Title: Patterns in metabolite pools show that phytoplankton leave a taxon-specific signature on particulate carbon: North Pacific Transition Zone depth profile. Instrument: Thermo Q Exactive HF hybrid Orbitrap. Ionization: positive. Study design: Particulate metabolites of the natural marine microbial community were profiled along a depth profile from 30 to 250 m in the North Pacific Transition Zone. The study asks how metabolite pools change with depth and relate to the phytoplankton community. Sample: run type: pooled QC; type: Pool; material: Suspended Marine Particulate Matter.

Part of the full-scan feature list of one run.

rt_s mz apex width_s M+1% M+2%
52 227.551 3.0e4 30 - -
52 167.107 2.7e4 5 - -
52 172.153 2.7e4 12 - -
53 192.138 3.4e4 49 - -
53 226.108 3.3e4 42 - -
53 288.207 2.8e4 4 - -
53 100.051 2.8e4 17 - -
54 342.218 3.4e4 26 - -
54 169.108 3.3e4 15 - -
55 222.124 2.7e4 16 - -
56 155.107 3.4e4 30 - -
56 149.107 3.2e4 26 - -
56 161.082 3.1e4 13 - -
56 89.060 2.8e4 8 - -
57 158.097 4.3e4 84 - -
57 183.161 3.6e4 11 - -
57 313.044 3.5e4 12 - -
57 332.186 3.3e4 36 - -
57 133.076 3.3e4 37 - -
57 210.076 3.2e4 9 - -
58 357.098 1.6e5 91 - -
58 152.118 4.5e4 198 - -
58 331.202 3.8e4 87 - -
58 130.061 3.0e4 12 - -
58 98.080 2.6e4 12 - -
59 456.156 5.1e4 76 - -
59 214.127 4.1e4 101 - -
59 164.093 3.4e4 19 - -
59 506.040 3.1e4 17 - -
59 225.123 2.9e4 13 - -
59 194.998 2.5e4 5 - -
60 135.092 4.3e4 38 - -
60 288.144 3.4e4 23 - -
60 174.113 3.3e4 24 - -
60 234.135 3.1e4 5 - -
60 239.944 3.0e4 16 - -
61 144.081 3.9e4 7 - -
61 108.056 3.1e4 47 - -
62 353.353 3.6e4 35 - -
63 299.161 3.6e4 7 - -
63 209.129 3.4e4 21 - -
63 358.234 3.0e4 17 - -
64 165.139 3.1e4 9 - -
64 198.113 3.0e4 25 - -
65 133.076 3.8e4 5 - -
65 210.124 3.5e4 17 - -
65 147.055 2.7e4 21 - -
66 315.043 4.1e4 121 - -
66 283.165 3.9e4 30 - -
66 105.074 3.8e4 70 - -
66 354.051 3.3e4 30 - -
66 301.176 2.9e4 21 - -
66 148.039 2.8e4 15 - -
66 160.087 2.6e4 9 - -
67 170.092 4.5e4 111 - -
67 140.071 2.8e4 14 - -
68 244.119 4.0e4 56 - -
68 218.129 4.0e4 40 - -
69 368.822 5.5e4 117 - -
69 170.129 4.2e4 94 - -
69 221.129 3.1e4 13 - -
69 114.055 3.0e4 27 - -
69 280.169 2.9e4 13 - -
69 141.139 2.6e4 8 - -
70 211.300 3.1e4 14 - -
70 147.092 2.8e4 4 - -
71 100.059 3.9e4 55 - -
71 486.845 3.3e4 36 - -
71 201.113 2.9e4 26 - -
71 167.101 2.8e4 10 - -
71 161.071 2.6e4 15 - -
72 340.122 5.4e4 53 - -
72 313.996 5.1e4 35 - -
72 210.113 4.1e4 106 - -
72 166.975 2.9e4 35 - -
72 141.983 2.6e4 11 - -
73 121.076 3.2e4 26 - -
73 218.104 2.9e4 10 - -
73 136.062 2.8e4 8 - -
73 113.084 2.7e4 10 - -
73 168.088 2.7e4 13 - -
73 239.944 2.5e4 8 - -
74 256.059 5.4e4 97 - -
74 158.081 3.7e4 56 - -
74 274.274 3.7e4 29 - -
74 242.284 3.1e4 16 - -
74 446.865 3.0e4 21 - -
74 215.103 2.9e4 27 - -
74 421.233 2.9e4 32 - -
74 226.180 2.9e4 10 - -
75 413.778 3.9e4 25 - -
75 107.050 3.3e4 38 - -
75 169.072 3.1e4 6 - -
75 90.055 3.0e4 13 - -
75 191.164 3.0e4 9 - -
75 114.111 2.7e4 7 - -
76 203.129 3.3e4 21 - -
77 95.086 3.9e4 16 - -
78 131.163 4.2e4 81 - -
78 176.093 3.3e4 43 - -
79 259.148 3.6e4 11 - -
80 396.169 3.2e4 6 - -
80 154.086 2.6e4 14 - -
81 213.094 1.3e5 18 - -
81 467.147 6.6e4 93 - -
81 551.709 5.8e4 96 - -
81 262.144 2.7e4 9 - -
82 186.222 2.5e4 14 - -
82 695.324 4.2e4 31 - -
82 227.544 3.4e4 36 - -
82 251.985 3.3e4 32 - -
83 297.290 3.4e4 10 - -
83 225.123 3.2e4 16 - -
83 93.045 3.1e4 16 - -
83 275.937 2.7e4 8 - -
84 153.139 3.5e4 40 - -
84 226.180 3.3e4 4 - -
84 328.842 3.2e4 6 - -
84 234.135 3.1e4 19 - -
84 198.112 3.1e4 8 - -
84 174.113 2.8e4 7 - -
84 196.885 2.5e4 5 - -
85 285.030 5.2e4 52 - -
85 193.144 3.9e4 85 - -
85 256.263 3.6e4 18 - -
85 190.050 3.5e4 15 - -
85 288.144 3.2e4 15 - -
85 446.865 3.1e4 8 - -
85 201.113 3.1e4 15 - -
85 188.118 3.0e4 4 - -
85 211.300 2.8e4 6 - -
85 209.103 2.8e4 10 - -
86 204.113 4.3e4 115 - -
86 156.138 3.0e4 12 - -
86 245.150 2.5e4 5 - -
87 461.139 5.1e4 97 - -
87 211.108 3.2e4 11 - -
88 275.143 3.8e4 43 - -
89 100.051 3.3e4 46 - -
89 169.109 2.6e4 5 - -
90 261.160 4.0e4 118 - -
90 233.140 2.7e4 8 - -
90 249.123 2.6e4 10 - -
92 554.176 1.5e5 5 - -
92 628.195 1.3e5 5 - -
92 702.214 7.2e4 4 - -
92 556.174 4.9e4 4 - -
92 183.161 3.2e4 39 - -
93 480.158 9.2e4 5 - -
93 371.102 5.4e4 4 - -
93 463.131 5.1e4 4 - -
93 776.231 4.2e4 5 - -
93 106.053 3.3e4 19 - -
93 389.112 9.3e4 5 - -
93 223.064 5.8e4 7 - -
93 297.082 5.4e4 5 - -
93 63.058 2.9e4 32 - -
93 283.166 2.6e4 8 - -
94 313.143 4.5e4 93 - -
94 284.295 3.5e4 36 - -
94 165.139 3.4e4 21 - -
94 140.071 3.1e4 14 - -
94 144.077 2.9e4 7 - -
94 167.101 2.8e4 13 - -
95 393.286 5.6e4 5 - -
95 277.180 4.4e4 9 - -
95 211.300 3.2e4 7 - -
95 147.092 2.8e4 5 - -
96 357.280 6.9e4 6 - -
96 242.284 3.6e4 14 - -
97 315.196 9.0e4 8 - -
97 415.212 6.6e4 10 - -
97 378.264 5.4e4 6 - -
97 385.311 5.0e4 5 - -
97 352.248 4.9e4 6 - -
97 399.290 4.6e4 8 - -
97 322.244 3.9e4 10 - -
97 413.778 2.8e4 10 - -
98 333.206 1.1e5 7 - -
98 415.285 5.4e4 7 - -
98 273.185 5.0e4 4 - -
99 417.301 7.3e4 9 - -
99 432.238 7.0e4 8 - -
99 277.199 5.4e4 114 - -
99 373.274 4.6e4 13 - -
99 265.104 4.5e4 5 - -
99 320.227 3.9e4 6 - -
99 112.095 3.7e4 12 - -
99 237.946 2.6e4 6 - -
100 321.243 1.3e5 7 - -
100 331.190 8.2e4 7 - -
100 380.280 7.2e4 6 - -
100 256.300 4.9e4 96 - -
100 394.259 4.7e4 7 - -
100 105.070 4.3e4 15 - -
100 177.055 4.3e4 31 - -
100 190.050 4.1e4 48 - -
100 223.096 4.0e4 20 - -
100 117.070 3.9e4 10 - -
100 180.045 3.3e4 54 - -
